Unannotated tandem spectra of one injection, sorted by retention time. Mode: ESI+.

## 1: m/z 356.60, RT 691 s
major:
75.0230 / 117.0720 / 256.2038 / 256.2128 / 286.2209
moderate:
74.0391 / 118.0293 / 182.1869 / 183.1764 / 226.1807 / 257.2094 / 274.2173 / 284.1961 / 284.2080 / 342.2413 / 352.2740
minor:
77.0202 / 183.1897

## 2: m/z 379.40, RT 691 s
major:
75.0255 / 117.0720 / 256.2083 / 286.2185 / 368.2564
moderate:
73.0436 / 118.0293 / 118.0370 / 257.2072 / 266.9988 / 274.2079 / 274.2196 / 287.2169 / 300.1948 / 328.2595 / 355.0699
minor:
286.1994 / 329.2569

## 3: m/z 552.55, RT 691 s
major:
75.0255 / 117.0704 / 286.2209 / 314.8020 / 318.7913 / 328.2595 / 346.2743 / 358.1411 / 363.7876 / 404.7878 / 449.7936 / 453.7812
moderate:
287.2192 / 316.7923 / 359.7954 / 408.7877 / 436.1674 / 450.7934

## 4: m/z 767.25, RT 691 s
major:
328.2646 / 329.2697
moderate:
117.0735 / 286.2209 / 336.0538 / 338.0452 / 340.0424 / 346.2743 / 368.2537 / 391.0545 / 393.0402 / 393.0514 / 395.0366 / 444.0505 / 446.0501 / 499.0508
minor:
497.0551 / 501.0537

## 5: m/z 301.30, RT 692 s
major:
75.0257 / 286.2164 / 286.2307 / 287.2196
moderate:
242.2260 / 242.2325 / 287.2100 / 287.2148
minor:
71.0825 / 76.0247 / 88.0568 / 258.1789 / 258.1834 / 258.1902 / 288.2101 / 288.2149 / 288.2221 / 288.2269

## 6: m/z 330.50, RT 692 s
major:
75.0245 / 286.2164
moderate:
117.0707
minor:
76.0247 / 77.0205 / 77.0230 / 118.0740 / 242.2282 / 287.2196 / 328.2624

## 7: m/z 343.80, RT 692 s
major:
75.0245 / 286.2164
moderate:
117.0722 / 242.2282 / 287.2196
minor:
76.0247 / 76.0272 / 230.2124 / 242.2369 / 243.2325 / 288.2149 / 328.2675

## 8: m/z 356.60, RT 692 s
major:
75.0257 / 117.0707 / 182.1910 / 256.2086
moderate:
118.0326 / 183.1748 / 200.1998 / 226.1768 / 274.2176 / 284.2059 / 286.2212 / 352.2849 / 352.2982
minor:
76.0235 / 118.0755 / 257.2120 / 300.1976 / 342.2520

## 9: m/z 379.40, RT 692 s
major:
73.0462 / 75.0257 / 117.0737 / 256.2063 / 266.9922 / 286.2188 / 328.2675 / 368.2540
moderate:
118.0311 / 250.9683 / 274.2152 / 274.2269 / 287.2148 / 287.2339 / 355.0649 / 355.0756 / 368.2757 / 369.2644

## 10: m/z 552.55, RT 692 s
major:
117.0722 / 286.2141 / 328.2624 / 346.2746
moderate:
75.0245 / 287.2220 / 314.7998 / 329.2598 / 347.2780 / 358.1468 / 368.2567 / 393.1104 / 404.7966 / 436.1795 / 438.1673 / 449.7760 / 449.7880 / 453.7815

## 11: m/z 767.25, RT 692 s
major:
328.2650 / 338.0429 / 340.0454
moderate:
285.0435 / 286.2212 / 287.0427 / 329.2650 / 336.0515 / 338.0637 / 342.0407 / 346.2746 / 368.2540 / 391.0492 / 393.0461 / 444.0508 / 446.0475 / 448.0427 / 499.0637

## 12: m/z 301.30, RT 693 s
major:
75.0259 / 286.2220
moderate:
242.2266 / 287.2180
minor:
74.0407 / 76.0274 / 77.0219 / 88.0597 / 117.0725 / 118.0314 / 172.8631 / 243.2287 / 258.1796 / 258.1887 / 288.2109 / 288.2205

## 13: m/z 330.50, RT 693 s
major:
75.0247
moderate:
117.0725 / 286.2172
minor:
76.0262 / 242.2310 / 287.2204 / 328.2658

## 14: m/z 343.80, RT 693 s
major:
75.0247 / 286.2172
moderate:
117.0725 / 287.2204
minor:
76.0249 / 230.2088 / 230.2152 / 242.2288 / 288.2229 / 328.2658

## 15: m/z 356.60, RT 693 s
major:
75.0235 / 118.0314 / 256.2070 / 286.2196
moderate:
74.0420 / 117.0695 / 182.1877 / 183.1715 / 226.1816 / 257.2082 / 274.2113 / 274.2253 / 284.2019 / 352.2859
minor:
118.0391 / 200.1984 / 300.1960 / 342.2451

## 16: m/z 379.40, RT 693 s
major:
73.0452 / 75.0247 / 117.0710 / 256.2048 / 266.9952 / 286.2172 / 328.2607 / 355.0712 / 368.2632
moderate:
118.0330 / 250.9600 / 256.2228 / 257.2082 / 268.0057 / 274.2183 / 287.2227 / 318.2085 / 369.2681

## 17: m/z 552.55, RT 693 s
major:
117.0725 / 286.2172 / 287.2227 / 328.2633 / 346.2755
moderate:
75.0259 / 281.0528 / 329.2658 / 347.2711 / 358.1451 / 368.2523
minor:
75.0320 / 89.0606 / 135.0816 / 248.0213 / 393.1199 / 399.1530 / 438.1862

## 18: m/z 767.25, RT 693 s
major:
198.9072 / 328.2633 / 346.2755 / 436.1690
moderate:
117.0710 / 196.9070 / 286.2196 / 329.2710 / 338.0464 / 340.0463 / 346.2965 / 347.2789 / 358.1398 / 438.1656 / 446.0457 / 452.6537
minor:
437.1741 / 450.6542

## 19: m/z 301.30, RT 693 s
major:
75.0255 / 286.2189
moderate:
242.2260 / 287.2197
minor:
76.0270 / 117.0721 / 131.9307 / 258.1925 / 288.2150 / 288.2270

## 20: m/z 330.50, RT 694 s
major:
75.0243
moderate:
76.0258 / 117.0721 / 286.2189
minor:
77.0216 / 242.2282 / 287.2220 / 328.2651

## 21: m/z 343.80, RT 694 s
major:
75.0243 / 286.2189
moderate:
117.0721 / 242.2260 / 242.2326 / 287.2220
minor:
76.0258 / 77.0203 / 77.0228 / 131.9275 / 131.9307 / 230.2081 / 243.2259 / 243.2303 / 243.2347 / 288.2150 / 288.2222 / 328.2651

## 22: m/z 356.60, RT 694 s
major:
75.0243 / 117.0721 / 182.1910 / 256.2041
moderate:
117.0797 / 118.0294 / 183.1709 / 274.2200 / 284.2084 / 286.2141 / 352.2825
minor:
76.0270 / 115.0541 / 117.0629 / 226.1789 / 257.2076 / 257.2143 / 300.1928

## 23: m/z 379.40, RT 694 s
major:
73.0461 / 75.0243 / 117.0706 / 256.2064 / 266.9969 / 286.2189 / 328.2677 / 355.0732 / 368.2570 / 368.2678
moderate:
118.0310 / 149.0220 / 250.9728 / 268.0027 / 274.2200 / 281.0451 / 287.2149 / 329.2677

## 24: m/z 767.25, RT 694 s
major:
328.2677
moderate:
117.0706 / 286.2189 / 329.2651 / 329.2831 / 336.0517 / 338.0483 / 340.0456 / 342.0409 / 346.2774 / 368.2543 / 391.0495 / 393.0492 / 444.0482 / 446.0479 / 448.0461
minor:
352.2852

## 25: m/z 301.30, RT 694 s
major:
75.0258 / 286.2189 / 287.2172
moderate:
242.2260
minor:
74.0382 / 76.0248 / 77.0205 / 88.0569 / 117.0708 / 243.2237 / 256.2064 / 258.1812 / 258.1925 / 288.2173

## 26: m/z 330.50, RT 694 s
major:
75.0245
moderate:
117.0723 / 286.2189
minor:
76.0248 / 77.0218 / 242.2282 / 242.2326 / 287.2196 / 328.2650

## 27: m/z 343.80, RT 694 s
major:
75.0245 / 286.2165
moderate:
117.0723 / 287.2196
minor:
76.0260 / 230.2060 / 230.2125 / 242.2282 / 242.2326 / 288.2173 / 288.2221 / 328.2675

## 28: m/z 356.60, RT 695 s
major:
75.0258 / 117.0723 / 182.1892 / 256.2154
moderate:
118.0312 / 183.1710 / 257.2098 / 274.2200 / 284.2036 / 286.2213 / 352.2850
minor:
74.0430 / 115.0573 / 118.0388 / 200.2039 / 226.1747 / 300.2001 / 342.2390

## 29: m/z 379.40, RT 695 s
major:
73.0463 / 75.0258 / 117.0723 / 256.2041 / 266.9992 / 286.2189 / 328.2650 / 368.2514
moderate:
118.0327 / 250.9661 / 267.9981 / 274.2130 / 287.2172 / 300.1976 / 329.2599 / 355.0623 / 369.2536 / 369.2698

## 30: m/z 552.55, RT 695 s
major:
117.0723 / 286.2189 / 328.2624 / 346.2799
moderate:
75.0258 / 287.2220 / 304.2362 / 329.2624 / 347.2833 / 358.1442 / 368.2622 / 393.1245 / 399.1491 / 435.1697 / 436.1501 / 436.1766 / 438.1644 / 438.1910

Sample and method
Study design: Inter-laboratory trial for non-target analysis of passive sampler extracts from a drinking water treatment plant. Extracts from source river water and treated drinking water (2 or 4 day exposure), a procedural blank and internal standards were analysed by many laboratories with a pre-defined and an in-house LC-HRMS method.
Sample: method: in-house method, reversed-phase LC-HRMS; run type: blank
Repository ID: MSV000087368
